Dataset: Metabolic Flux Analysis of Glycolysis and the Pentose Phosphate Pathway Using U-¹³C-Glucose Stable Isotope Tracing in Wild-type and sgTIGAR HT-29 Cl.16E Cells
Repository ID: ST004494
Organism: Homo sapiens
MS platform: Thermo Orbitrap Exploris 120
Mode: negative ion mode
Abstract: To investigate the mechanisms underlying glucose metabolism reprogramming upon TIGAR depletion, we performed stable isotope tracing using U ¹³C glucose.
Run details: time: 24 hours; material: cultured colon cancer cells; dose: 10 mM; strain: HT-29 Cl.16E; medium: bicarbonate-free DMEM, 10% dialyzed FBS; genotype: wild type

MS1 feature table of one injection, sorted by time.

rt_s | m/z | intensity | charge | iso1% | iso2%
23 | 289.0871 | 1.1e6 | - | - | -
23 | 309.1743 | 9.5e5 | - | - | -
23 | 729.2965 | 9.0e5 | 1 | 45 | 57
23 | 349.1445 | 8.8e5 | - | - | -
23 | 181.0520 | 7.4e5 | - | - | -
23 | 298.0721 | 6.1e5 | - | - | -
23 | 277.1809 | 5.7e5 | - | - | -
23 | 754.2978 | 5.5e5 | - | - | -
23 | 296.2988 | 5.1e5 | - | - | -
23 | 613.5413 | 4.9e5 | - | - | -
23 | 729.2778 | 4.9e5 | - | - | -
23 | 732.2971 | 4.8e5 | - | - | -
23 | 340.2102 | 4.7e5 | - | - | -
23 | 711.3063 | 4.6e5 | - | - | -
23 | 347.1510 | 4.3e5 | - | - | -
23 | 284.0929 | 4.2e5 | - | - | -
23 | 295.3046 | 4.2e5 | - | - | -
23 | 85.9996 | 4.1e5 | - | - | -
23 | 313.1644 | 3.9e5 | - | - | -
23 | 682.2818 | 3.7e5 | - | - | -
23 | 695.3123 | 3.7e5 | - | - | -
23 | 779.5547 | 3.7e5 | - | - | -
23 | 695.2046 | 3.7e5 | - | - | -
23 | 294.1781 | 3.6e5 | - | - | -
23 | 866.5901 | 3.5e5 | - | - | -
23 | 331.2643 | 3.0e5 | - | - | -
23 | 157.0240 | 2.0e6 | - | - | -
23 | 299.3179 | 1.2e6 | - | - | -
23 | 395.2437 | 1.2e6 | - | - | -
23 | 90.0097 | 1.1e6 | - | - | -
23 | 685.2893 | 8.8e5 | - | - | -
23 | 679.2804 | 8.1e5 | 1 | 43 | -
23 | 266.1474 | 5.7e5 | - | - | -
23 | 755.2932 | 5.6e5 | - | - | -
23 | 385.2363 | 5.1e5 | - | - | -
23 | 585.5100 | 5.1e5 | - | - | -
23 | 561.4861 | 4.8e5 | - | - | -
23 | 298.1563 | 4.6e5 | - | - | -
23 | 606.8695 | 4.3e5 | - | - | -
23 | 445.1868 | 2.6e5 | - | - | -
23 | 291.2822 | 2.3e5 | - | - | -
23 | 271.2866 | 1.5e6 | - | - | -
23 | 820.5894 | 1.4e6 | 1 | 67 | -
23 | 200.0119 | 1.2e6 | - | - | -
23 | 201.0710 | 1.2e6 | - | - | -
23 | 341.2697 | 8.3e5 | - | - | -
23 | 559.4706 | 7.1e5 | - | - | -
23 | 346.2072 | 4.7e5 | - | - | -
23 | 112.0517 | 4.4e5 | - | - | -
23 | 75.7000 | 4.1e5 | - | - | -
23 | 374.2910 | 4.1e5 | - | - | -
23 | 266.2699 | 4.1e5 | - | - | -
23 | 727.2806 | 4.0e5 | - | - | -
23 | 773.5331 | 3.9e5 | - | - | -
23 | 833.6015 | 3.9e5 | - | - | -
23 | 278.2207 | 3.5e5 | - | - | -
23 | 312.1720 | 1.6e6 | - | - | -
23 | 91.0302 | 1.3e6 | - | - | -
23 | 158.0612 | 7.9e5 | - | - | -
23 | 184.9843 | 6.2e5 | - | - | -
23 | 268.2766 | 4.9e5 | - | - | -
23 | 381.1342 | 4.4e5 | - | - | -
23 | 353.2099 | 4.3e5 | - | - | -
23 | 863.6703 | 4.2e5 | 1 | 74 | 99
23 | 804.5752 | 4.2e5 | 1 | 73 | -
23 | 166.0509 | 3.8e5 | - | - | -
23 | 419.2389 | 2.7e5 | - | - | -
23 | 824.5800 | 2.7e5 | - | - | -
24 | 269.2799 | 2.0e6 | 1 | 17 | -
24 | 844.6074 | 1.6e6 | 1 | 67 | -
24 | 370.2784 | 1.6e6 | - | - | -
24 | 831.6268 | 1.3e6 | - | - | -
24 | 832.6298 | 1.2e6 | - | - | -
24 | 847.6171 | 1.2e6 | 1 | 56 | -
24 | 829.6198 | 6.9e5 | - | - | -
24 | 269.2710 | 6.2e5 | - | - | -
24 | 861.6636 | 6.1e5 | - | - | -
24 | 825.6778 | 4.9e5 | - | - | -
24 | 300.0878 | 4.6e5 | - | - | -
24 | 312.2544 | 4.6e5 | - | - | -
24 | 284.2597 | 4.4e5 | - | - | -
24 | 149.0608 | 4.4e5 | - | - | -
24 | 238.0721 | 4.2e5 | - | - | -
24 | 815.6388 | 4.2e5 | - | - | -
24 | 394.3326 | 3.9e5 | - | - | -
24 | 750.5276 | 3.2e5 | - | - | -
24 | 764.5440 | 2.8e5 | - | - | -
24 | 282.2456 | 2.6e5 | - | - | -
24 | 821.6633 | 1.2e6 | 1 | 63 | -
24 | 321.2199 | 1.0e6 | - | - | -
24 | 338.2395 | 1.0e6 | - | - | -
24 | 834.6372 | 1.0e6 | - | - | -
24 | 267.2642 | 8.7e5 | - | - | -
24 | 358.1530 | 7.2e5 | - | - | -
24 | 810.6276 | 7.2e5 | 1 | 47 | -
24 | 820.6597 | 7.2e5 | - | - | -
24 | 765.5774 | 7.2e5 | - | - | -
24 | 152.0353 | 6.7e5 | - | - | -
24 | 849.6875 | 5.8e5 | 1 | 47 | 100
24 | 380.3169 | 5.8e5 | - | - | -
24 | 764.5229 | 5.6e5 | - | - | -
24 | 422.3275 | 5.6e5 | - | - | -
24 | 251.2017 | 5.3e5 | - | - | -
24 | 335.2206 | 5.0e5 | - | - | -
24 | 795.6440 | 5.0e5 | - | - | -
24 | 372.2753 | 4.7e5 | - | - | -
24 | 763.5693 | 4.6e5 | - | - | -
24 | 79.0301 | 4.0e5 | - | - | -
24 | 853.6094 | 3.7e5 | - | - | -
24 | 193.0870 | 3.7e5 | - | - | -
24 | 653.2653 | 3.1e5 | - | - | -
24 | 356.2627 | 1.7e6 | 1 | 35 | -
24 | 277.2173 | 1.5e6 | - | - | -
24 | 837.6508 | 9.5e5 | 1 | 24 | -
24 | 368.3169 | 8.0e5 | - | - | -
24 | 277.1445 | 6.2e5 | - | - | -
24 | 239.2419 | 5.3e5 | - | - | -
24 | 816.6424 | 5.2e5 | - | - | -
24 | 165.0409 | 4.9e5 | - | - | -
24 | 766.5414 | 4.4e5 | - | - | -
24 | 298.1297 | 3.2e5 | - | - | -
24 | 210.1581 | 2.4e5 | - | - | -
24 | 736.4922 | 2.4e5 | - | - | -
25 | 793.5707 | 1.3e6 | 1 | 56 | 29
25 | 802.5966 | 1.2e6 | - | - | -
25 | 830.6238 | 1.0e6 | - | - | -
25 | 748.5280 | 8.6e5 | 1 | 72 | -
25 | 241.2486 | 6.7e5 | - | - | -
25 | 801.5904 | 5.9e5 | - | - | -
25 | 762.5075 | 5.9e5 | 1 | 38 | -
25 | 354.3013 | 5.5e5 | - | - | -
25 | 772.5288 | 4.7e5 | - | - | -
25 | 842.5912 | 4.4e5 | - | - | -
25 | 790.6241 | 4.1e5 | - | - | -
25 | 371.2817 | 3.9e5 | - | - | -
25 | 853.7047 | 3.7e5 | - | - | -
25 | 802.5621 | 3.2e5 | - | - | -
25 | 748.5502 | 2.9e5 | - | - | -
25 | 737.5549 | 2.9e5 | - | - | -
25 | 698.5129 | 2.6e5 | - | - | -
25 | 330.2274 | 2.5e5 | - | - | -
25 | 749.5533 | 2.3e5 | - | - | -
25 | 750.5444 | 2.3e5 | - | - | -
25 | 833.6331 | 1.9e6 | - | - | -
25 | 835.6400 | 1.8e6 | 1 | 44 | -
25 | 720.4975 | 1.7e6 | 1 | 58 | -
25 | 746.5134 | 1.6e6 | 1 | 42 | -
25 | 357.1495 | 1.6e6 | - | - | -
25 | 803.5987 | 1.5e6 | 1 | 82 | -
25 | 788.5444 | 1.3e6 | 1 | 49 | -
25 | 777.5805 | 1.3e6 | 1 | 39 | 88
25 | 823.6713 | 1.1e6 | 1 | 40 | -
25 | 776.5796 | 1.1e6 | - | - | -
25 | 722.5137 | 9.9e5 | 1 | 39 | -
25 | 791.6270 | 7.9e5 | 1 | 42 | 101
25 | 847.6799 | 5.3e5 | - | - | -
25 | 309.2048 | 5.0e5 | - | - | -
25 | 773.5660 | 4.0e5 | - | - | -
25 | 774.5423 | 3.9e5 | - | - | -
25 | 845.6736 | 3.8e5 | - | - | -
25 | 787.6136 | 3.1e5 | - | - | -
25 | 862.6672 | 3.0e5 | - | - | -
25 | 647.3855 | 2.8e5 | - | - | -
25 | 743.5422 | 2.5e5 | - | - | -
25 | 697.3918 | 2.4e5 | - | - | -
25 | 821.6268 | 2.2e5 | - | - | -
25 | 764.5731 | 2.2e5 | - | - | -
25 | 805.6065 | 1.9e6 | 1 | 82 | -
25 | 354.2471 | 1.4e6 | 1 | 33 | -
25 | 818.5914 | 1.3e6 | - | - | -
25 | 217.9765 | 1.1e6 | - | - | -
25 | 819.6548 | 9.1e5 | - | - | -
25 | 762.5290 | 7.0e5 | 1 | 45 | -
25 | 774.5668 | 6.8e5 | - | - | -
25 | 817.6462 | 6.6e5 | 1 | 82 | -
25 | 239.2017 | 5.3e5 | - | - | -
25 | 765.5410 | 4.6e5 | - | - | -
25 | 237.2352 | 4.2e5 | - | - | -
25 | 326.2701 | 3.8e5 | - | - | -
25 | 597.2033 | 3.6e5 | - | - | -
25 | 343.2817 | 3.4e5 | - | - | -
25 | 339.1812 | 3.4e5 | - | - | -
25 | 299.1499 | 3.3e5 | - | - | -
25 | 814.5601 | 3.1e5 | - | - | -
25 | 672.4973 | 3.1e5 | - | - | -
25 | 740.5234 | 2.6e5 | - | - | -
25 | 283.1105 | 2.4e5 | - | - | -
25 | 285.1707 | 2.2e5 | - | - | -
25 | 299.2592 | 1.8e6 | - | - | -
25 | 225.1860 | 1.7e6 | 1 | 20 | -
25 | 809.6242 | 1.6e6 | - | - | -
25 | 239.1289 | 1.5e6 | - | - | -
25 | 144.0455 | 1.2e6 | - | - | -
25 | 295.2280 | 1.0e6 | 1 | 25 | -
25 | 775.5715 | 6.4e5 | - | - | -
25 | 828.6156 | 5.7e5 | - | - | -
25 | 317.2122 | 4.9e5 | - | - | -
25 | 846.6134 | 4.6e5 | - | - | -
25 | 789.6205 | 4.4e5 | - | - | -
25 | 343.2279 | 4.3e5 | - | - | -
